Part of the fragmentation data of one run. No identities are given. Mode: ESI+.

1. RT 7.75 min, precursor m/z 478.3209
(106.0824 | 11)|(115.0710 | 10)|(123.0144 | 15)|(123.0828 | 16)|(123.1136 | 12)|(124.0904 | 14)|(140.0279 | 10)|(140.0726 | 14)|(148.0769 | 15)|(168.0604 | 14)|(181.0611 | 18)|(184.0692 | 16)|(199.0496 | 12)|(207.0598 | 10)|(237.1133 | 13)|(244.1250 | 13)|(277.1797 | 12)|(285.1357 | 9)|(298.3458 | 10)|(307.2072 | 10)|(308.1346 | 15)|(322.2393 | 10)|(330.1795 | 14)|(337.1997 | 10)|(342.2191 | 13)|(358.3494 | 13)|(393.2371 | 10)|(405.2232 | 12)|(433.2168 | 10)|(434.2600 | 9)|(434.3015 | 10)|(435.2589 | 13)|(449.2773 | 23)|(458.3797 | 11)|(475.3444 | 12)|(478.3184 | 100)

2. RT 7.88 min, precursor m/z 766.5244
(95.0857 | 8)|(104.1038 | 4)|(107.0840 | 5)|(111.1139 | 5)|(136.0856 | 4)|(155.0116 | 5)|(168.0632 | 4)|(177.1216 | 7)|(184.0737 | 100)|(185.0759 | 28)|(186.0770 | 14)|(188.0907 | 5)|(198.1534 | 6)|(204.1782 | 5)|(280.2730 | 4)|(313.2721 | 6)|(330.2831 | 8)|(341.3057 | 14)|(342.3177 | 4)|(350.2616 | 5)|(352.2648 | 7)|(367.2510 | 5)|(467.3697 | 10)|(468.3741 | 6)|(507.4050 | 13)|(584.5770 | 5)|(589.4857 | 14)|(590.4786 | 6)|(607.4955 | 16)|(608.4908 | 5)|(623.5042 | 5)|(625.5211 | 5)|(627.5386 | 14)|(630.4144 | 6)|(723.5013 | 6)|(763.5960 | 12)

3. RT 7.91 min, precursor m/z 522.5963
(65.8934 | 10)|(89.0591 | 9)|(104.1119 | 11)|(121.0601 | 8)|(124.9401 | 8)|(129.0981 | 8)|(146.9062 | 8)|(153.0921 | 8)|(155.0166 | 8)|(159.1121 | 7)|(164.9238 | 9)|(184.0719 | 19)|(200.1001 | 8)|(223.0879 | 12)|(228.2359 | 8)|(240.1351 | 9)|(245.0859 | 8)|(264.2675 | 15)|(265.2743 | 8)|(270.3097 | 8)|(271.2747 | 8)|(295.1444 | 7)|(300.9785 | 9)|(301.2199 | 9)|(311.2238 | 8)|(320.1663 | 8)|(321.2379 | 25)|(322.2448 | 11)|(327.2044 | 8)|(340.2256 | 7)|(371.3078 | 9)|(381.3491 | 8)|(395.7481 | 9)|(506.3495 | 8)|(519.2322 | 9)|(522.5944 | 100)

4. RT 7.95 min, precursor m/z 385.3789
(47.0561 | 16)|(102.0935 | 16)|(103.0115 | 14)|(117.0671 | 17)|(118.1082 | 11)|(128.1084 | 12)|(135.0025 | 13)|(151.1577 | 12)|(162.0542 | 12)|(169.0387 | 12)|(169.0930 | 16)|(183.0676 | 13)|(184.1643 | 25)|(185.1688 | 10)|(199.1677 | 15)|(203.1060 | 14)|(213.1191 | 16)|(227.1860 | 12)|(238.1340 | 13)|(259.1265 | 14)|(269.2229 | 11)|(315.0297 | 14)|(320.2126 | 15)|(321.2057 | 13)|(324.3263 | 100)|(325.3267 | 26)|(326.3528 | 11)|(327.3375 | 12)|(336.3939 | 11)|(339.2108 | 10)|(341.2200 | 14)|(343.1578 | 11)|(366.3184 | 12)|(366.3731 | 23)|(367.3795 | 16)|(383.2669 | 15)

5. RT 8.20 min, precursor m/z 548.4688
(88.0730 | 13)|(104.1056 | 11)|(119.0911 | 8)|(133.0671 | 6)|(150.0478 | 8)|(184.0714 | 28)|(191.0741 | 8)|(203.0409 | 7)|(203.1485 | 6)|(206.1030 | 9)|(209.1189 | 7)|(210.0081 | 6)|(219.1744 | 43)|(220.1171 | 7)|(220.1777 | 16)|(223.0999 | 7)|(225.1085 | 7)|(241.1373 | 6)|(251.1414 | 6)|(260.1740 | 8)|(266.1362 | 6)|(266.1881 | 8)|(270.2780 | 76)|(270.3250 | 8)|(271.2817 | 17)|(272.2951 | 7)|(278.1871 | 7)|(289.2980 | 7)|(305.2084 | 16)|(306.2119 | 7)|(398.7673 | 8)|(401.2975 | 8)|(504.3478 | 8)|(546.3934 | 7)|(546.4434 | 13)|(548.4682 | 100)

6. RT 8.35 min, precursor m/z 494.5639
(93.0709 | 12)|(95.0624 | 13)|(95.0876 | 11)|(109.1052 | 11)|(121.0644 | 10)|(131.1159 | 13)|(132.1055 | 16)|(149.0947 | 12)|(154.1393 | 18)|(158.0981 | 15)|(166.0616 | 12)|(173.0761 | 10)|(177.0580 | 11)|(184.0733 | 21)|(185.1362 | 13)|(193.1541 | 11)|(201.0797 | 14)|(209.0871 | 14)|(226.2481 | 14)|(256.2640 | 11)|(264.2972 | 11)|(271.3225 | 21)|(272.2838 | 12)|(281.1054 | 11)|(288.0703 | 14)|(293.3132 | 11)|(297.1077 | 12)|(298.3493 | 12)|(307.2282 | 13)|(320.3333 | 11)|(326.9956 | 13)|(453.2448 | 10)|(453.2956 | 14)|(459.8152 | 11)|(492.3307 | 10)|(494.5648 | 100)

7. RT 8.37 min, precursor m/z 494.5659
(87.0280 | 10)|(110.0771 | 8)|(111.1182 | 11)|(121.0602 | 8)|(125.1336 | 9)|(140.0682 | 11)|(145.1001 | 10)|(147.0822 | 9)|(149.0609 | 10)|(166.0859 | 10)|(169.0879 | 8)|(184.0729 | 10)|(185.1337 | 8)|(194.2028 | 10)|(222.0620 | 9)|(226.2529 | 9)|(239.1444 | 9)|(256.2707 | 7)|(263.2129 | 7)|(270.2315 | 8)|(270.2805 | 14)|(287.3221 | 10)|(304.1459 | 10)|(322.3506 | 8)|(324.0981 | 10)|(325.3196 | 9)|(333.1753 | 8)|(336.3649 | 8)|(412.3415 | 8)|(428.3862 | 8)|(437.3232 | 8)|(447.2643 | 12)|(476.3469 | 9)|(492.2722 | 22)|(492.3535 | 9)|(494.5670 | 100)

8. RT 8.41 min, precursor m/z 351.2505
(86.0921 | 10)|(86.1050 | 9)|(88.0173 | 11)|(91.0549 | 10)|(93.0652 | 9)|(98.9811 | 12)|(99.0614 | 10)|(107.0799 | 10)|(109.0969 | 10)|(112.0988 | 15)|(119.0867 | 12)|(121.0995 | 9)|(123.1137 | 10)|(124.0906 | 11)|(125.0018 | 81)|(125.1311 | 10)|(144.0863 | 10)|(145.1023 | 10)|(148.0874 | 12)|(151.1454 | 14)|(156.0155 | 12)|(175.1483 | 13)|(180.9677 | 9)|(184.0733 | 100)|(185.0757 | 11)|(186.1302 | 9)|(189.1119 | 10)|(206.1942 | 13)|(230.1442 | 11)|(231.1219 | 10)|(256.2633 | 19)|(264.2677 | 80)|(264.3232 | 14)|(265.2749 | 15)|(278.1240 | 11)|(294.2332 | 10)

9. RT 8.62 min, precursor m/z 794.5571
(138.0564 | 11)|(173.1232 | 12)|(184.0727 | 100)|(185.0747 | 32)|(186.0759 | 15)|(186.1058 | 11)|(233.1571 | 11)|(254.1270 | 10)|(264.1358 | 11)|(264.2669 | 13)|(277.2158 | 21)|(351.2492 | 13)|(370.3660 | 10)|(390.7693 | 12)|(466.3387 | 11)|(495.4048 | 53)|(496.4043 | 25)|(511.4075 | 11)|(518.4860 | 14)|(519.4342 | 13)|(535.4348 | 73)|(536.4352 | 19)|(536.5119 | 14)|(599.5034 | 19)|(605.5524 | 31)|(606.5492 | 23)|(617.5120 | 45)|(617.5601 | 14)|(618.5119 | 20)|(635.5277 | 34)|(651.5408 | 13)|(653.5463 | 59)|(654.5527 | 30)|(676.4506 | 13)|(791.6261 | 12)|(792.6080 | 20)

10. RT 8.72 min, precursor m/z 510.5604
(84.0899 | 11)|(88.0734 | 8)|(100.0771 | 8)|(112.1201 | 9)|(133.1017 | 7)|(144.1082 | 8)|(175.1197 | 11)|(184.0759 | 9)|(186.0763 | 8)|(210.0660 | 11)|(226.1288 | 10)|(228.2302 | 8)|(232.9481 | 9)|(237.1844 | 9)|(247.0726 | 7)|(254.2904 | 15)|(254.3208 | 8)|(256.2646 | 15)|(257.2690 | 8)|(257.3190 | 7)|(264.2688 | 22)|(271.3210 | 8)|(282.3203 | 15)|(283.2670 | 9)|(283.3136 | 11)|(298.3088 | 9)|(310.3482 | 8)|(312.3250 | 7)|(324.3275 | 7)|(399.7727 | 7)|(451.3396 | 9)|(492.5413 | 18)|(493.5529 | 18)|(508.3518 | 10)|(508.5457 | 83)|(510.5580 | 100)

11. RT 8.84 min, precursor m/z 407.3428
(86.0950 | 11)|(105.0673 | 12)|(109.0678 | 15)|(109.0865 | 10)|(121.0672 | 18)|(124.9987 | 26)|(125.0333 | 12)|(125.0667 | 11)|(131.0909 | 12)|(136.1180 | 13)|(137.0635 | 16)|(140.0632 | 13)|(141.0058 | 15)|(149.0184 | 10)|(151.0745 | 15)|(163.1491 | 12)|(177.1268 | 13)|(182.0856 | 11)|(184.0739 | 73)|(185.0036 | 10)|(195.0854 | 20)|(206.1626 | 15)|(209.1100 | 14)|(251.0466 | 10)|(264.2669 | 31)|(265.2287 | 13)|(274.1138 | 12)|(287.1600 | 11)|(290.1285 | 10)|(290.2181 | 13)|(293.1293 | 10)|(333.3308 | 10)|(371.2998 | 12)|(405.2104 | 10)|(405.3173 | 12)|(407.3421 | 100)

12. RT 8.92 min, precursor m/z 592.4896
(95.0836 | 7)|(99.0453 | 7)|(106.0884 | 7)|(115.0261 | 6)|(122.0966 | 7)|(128.0471 | 7)|(151.1475 | 6)|(206.0881 | 6)|(219.1749 | 6)|(221.1186 | 10)|(265.7011 | 6)|(282.2693 | 13)|(295.1761 | 6)|(298.3097 | 47)|(299.3130 | 15)|(317.3228 | 8)|(321.2078 | 15)|(322.1497 | 8)|(322.2076 | 6)|(365.1238 | 6)|(389.2885 | 7)|(447.2021 | 7)|(459.2162 | 7)|(460.2237 | 8)|(461.2264 | 7)|(508.9191 | 6)|(509.4000 | 8)|(527.4937 | 6)|(533.2540 | 34)|(534.2556 | 15)|(535.2488 | 7)|(538.4153 | 6)|(553.9639 | 8)|(565.2766 | 10)|(576.4987 | 7)|(592.4910 | 100)

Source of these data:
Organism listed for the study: Homo sapiens
Instrument: maXis
Run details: food sample: FF5; material: fermented food
Study: CF Sputum vs. Food
MassIVE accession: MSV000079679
